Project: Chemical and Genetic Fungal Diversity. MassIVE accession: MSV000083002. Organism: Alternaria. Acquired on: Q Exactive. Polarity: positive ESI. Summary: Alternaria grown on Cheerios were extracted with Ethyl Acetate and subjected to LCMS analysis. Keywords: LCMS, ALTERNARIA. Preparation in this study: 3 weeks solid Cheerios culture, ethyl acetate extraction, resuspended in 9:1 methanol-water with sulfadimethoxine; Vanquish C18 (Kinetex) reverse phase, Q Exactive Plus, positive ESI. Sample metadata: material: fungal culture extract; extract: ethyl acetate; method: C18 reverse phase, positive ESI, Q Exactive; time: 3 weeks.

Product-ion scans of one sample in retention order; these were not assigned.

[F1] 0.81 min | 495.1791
top (>70%): 205.0806. high (30-70%): 209.0119 227.0220 237.1064 267.1174 285.0276. mid (10-30%): 241.0376 251.0528 267.0171 303.0381 477.0679. low (<10%): 56.9650 175.0695 197.0490 203.0210 221.0330 223.0262 245.0316 259.0493 299.8394 433.0846 459.0572.

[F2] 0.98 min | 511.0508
top (>70%): 165.0542 282.9893 431.0407. high (30-70%): 211.0596. mid (10-30%): 121.0644 167.0694 193.0495 283.9919 285.0040 300.9991 403.0450 417.0258 432.0428 449.0530 475.0291 493.0397. low (<10%): 72.9370 149.0601 166.0578 238.9985 373.0345 399.0148.

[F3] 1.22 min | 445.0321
top (>70%): 223.9997 297.0304. high (30-70%): 134.0598 272.0232 273.0309 296.0227 315.0406. mid (10-30%): 110.0598 151.9790 180.9818 181.9897 194.9605 205.9897 222.9917 241.0034 242.0102 266.9823 267.9885 314.0337 339.0395 341.0210. low (<10%): 359.0305.

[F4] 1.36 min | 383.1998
top (>70%): 151.0724. high (30-70%): 139.0724 183.0985. mid (10-30%): 169.0829 181.0827 195.0989 226.0381. low (<10%): 56.9651 147.1160 153.0883 156.1015 163.0730 165.0888 171.0990 208.0275 213.1105 224.0005 227.0407 255.0164 289.1353 323.1198 324.1193.

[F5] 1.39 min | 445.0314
top (>70%): 223.9999. high (30-70%): 134.0600 255.0181 268.9943 273.0297 296.0226 297.0309. mid (10-30%): 110.0597 151.9792 181.9893 194.9607 205.9888 222.9919 241.0023 242.0099 267.9885 272.0236 314.0339 315.0428 339.0414 359.0291 360.0781.

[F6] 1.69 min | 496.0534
top (>70%): 221.0116 283.0120. high (30-70%): 203.0009 239.0222. mid (10-30%): 265.0010 301.0222 455.0281 473.0367. low (<10%): 62.9464 184.9907 222.0162 240.0254 246.2420 246.9889 257.0328 284.0157 349.0405 411.0393 474.0382 490.7630.

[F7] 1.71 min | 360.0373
top (>70%): 360.0371. low (<10%): 116.1068 216.1228 257.0891.

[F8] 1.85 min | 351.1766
top (>70%): 287.0341 299.0343 351.1771. mid (10-30%): 151.0726 257.0233. low (<10%): 95.0850 118.0648 130.0647 139.0722 178.0420 183.0994 190.0869 245.0242 269.0260 271.0136 283.0125 301.0229 311.0694 317.0457 321.1671 333.1671 337.2443.

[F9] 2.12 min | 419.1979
top (>70%): 249.1065. high (30-70%): 205.0804. mid (10-30%): 237.1060. low (<10%): 161.0545 221.0426 250.1080 419.2006.

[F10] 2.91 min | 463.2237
top (>70%): 249.1065. mid (10-30%): 205.0804 237.1065 463.2239. low (<10%): 250.1091 269.0324.

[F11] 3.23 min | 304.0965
top (>70%): 258.0644. mid (10-30%): 240.0536 260.0890 276.0749. low (<10%): 113.0595 197.0482 222.0420 259.0677 263.0691 281.0804.

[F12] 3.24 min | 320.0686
top (>70%): 274.0367 279.0419. high (30-70%): 256.0261. mid (10-30%): 297.0524. low (<10%): 158.9735 176.9842 179.1065 188.0316 206.0419 233.1283 238.0146 257.0288 275.0396 280.0448 320.0696.

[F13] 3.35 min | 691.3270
top (>70%): 321.1300 393.1873. high (30-70%): 333.1663. mid (10-30%): 111.0438 311.1845 394.1906. low (<10%): 293.1737 312.1880 322.1334 334.1694.

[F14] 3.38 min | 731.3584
top (>70%): 333.1663 393.1872. high (30-70%): 361.1612. mid (10-30%): 111.0438 311.1843 366.1899 394.1907. low (<10%): 163.1112 182.0442 293.1743 330.1674 334.1699 348.1793 360.1407 362.1625.

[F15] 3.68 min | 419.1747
top (>70%): 419.1735. high (30-70%): 362.1042 378.0498. mid (10-30%): 363.1107. low (<10%): 58.0637 58.0669 86.0924 86.0983 133.1034 143.0838 146.0622 203.0813 225.0500 336.0409 345.0161 360.0396 373.1741 377.0424 377.1560 391.1859 401.1611 402.1506.

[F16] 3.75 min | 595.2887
top (>70%): 261.1479. high (30-70%): 335.1480. mid (10-30%): 95.0490 303.1582 304.1617. low (<10%): 165.0906 201.0907 262.1513 286.1512 305.1648 317.1369 336.1512.

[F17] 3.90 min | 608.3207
top (>70%): 261.1480. high (30-70%): 348.1795. mid (10-30%): 330.1693. low (<10%): 182.0444 262.1514 331.1729 341.1347 349.1834.

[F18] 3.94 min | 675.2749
top (>70%): 341.1347. mid (10-30%): 342.1381 357.1295.

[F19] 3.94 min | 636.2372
top (>70%): 636.2374. high (30-70%): 457.1436. mid (10-30%): 278.0495 439.1332. low (<10%): 124.0390 138.0911 180.1015 362.0706 383.0696 400.0741 401.0803 415.1328 440.1361 442.0838 456.1492 458.1461 472.1315 579.1677.

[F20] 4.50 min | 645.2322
top (>70%): 392.0654 448.1279. mid (10-30%): 336.0031 393.0682 449.1309. low (<10%): 334.9948 345.0157 350.0546 374.0551.

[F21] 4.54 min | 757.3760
top (>70%): 437.2147. mid (10-30%): 343.1507 438.2177. low (<10%): 163.0362 203.1038 344.1542 401.1938 439.2259.

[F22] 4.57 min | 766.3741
top (>70%): 437.2146. high (30-70%): 352.1509. mid (10-30%): 438.2177. low (<10%): 353.1542 401.1937.

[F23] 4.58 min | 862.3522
top (>70%): 392.0652 448.1277. mid (10-30%): 336.0031 449.1308. low (<10%): 309.0895 345.0156 350.0545 374.0548 391.0577 393.0680 622.1935 665.2487.

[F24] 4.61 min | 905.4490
top (>70%): 439.2298. high (30-70%): 489.2077. mid (10-30%): 440.2329. low (<10%): 327.1556 403.2091 490.2113.

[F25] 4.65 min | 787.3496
top (>70%): 371.1092 439.2304. mid (10-30%): 372.1125 440.2337. low (<10%): 327.1195 403.2094.

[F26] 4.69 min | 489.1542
top (>70%): 392.0652 448.1276. mid (10-30%): 336.0030 393.0680 449.1308. low (<10%): 180.1014 278.9818 334.9947 345.0157 350.0546 374.0549 391.0569 419.0890.

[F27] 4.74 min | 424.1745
top (>70%): 172.0389 190.0495 424.1708. high (30-70%): 120.0441 175.0750 406.1635. mid (10-30%): 147.1165 217.1217 218.0443 233.1167 364.1170. low (<10%): 105.0697 133.1009 171.1163 173.0424 189.1270 191.0528 199.1113 200.0341 234.0390 258.0391 407.1673.

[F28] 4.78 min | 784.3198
top (>70%): 392.0654 448.1279. mid (10-30%): 336.0030 393.0682 449.1310. low (<10%): 147.1167 277.1792 345.0157 374.0551 391.0594.

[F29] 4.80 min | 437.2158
top (>70%): 303.1584. mid (10-30%): 248.1039 304.1617. low (<10%): 163.1114 181.0492 275.1636 329.1374.

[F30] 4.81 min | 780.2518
top (>70%): 392.0656 448.1281. mid (10-30%): 336.0033 393.0683 449.1312 539.1590 583.1480. low (<10%): 270.0418 288.0525 345.0159 350.0550 368.1823 374.0565 402.0607 430.0931 511.1646 584.1519.
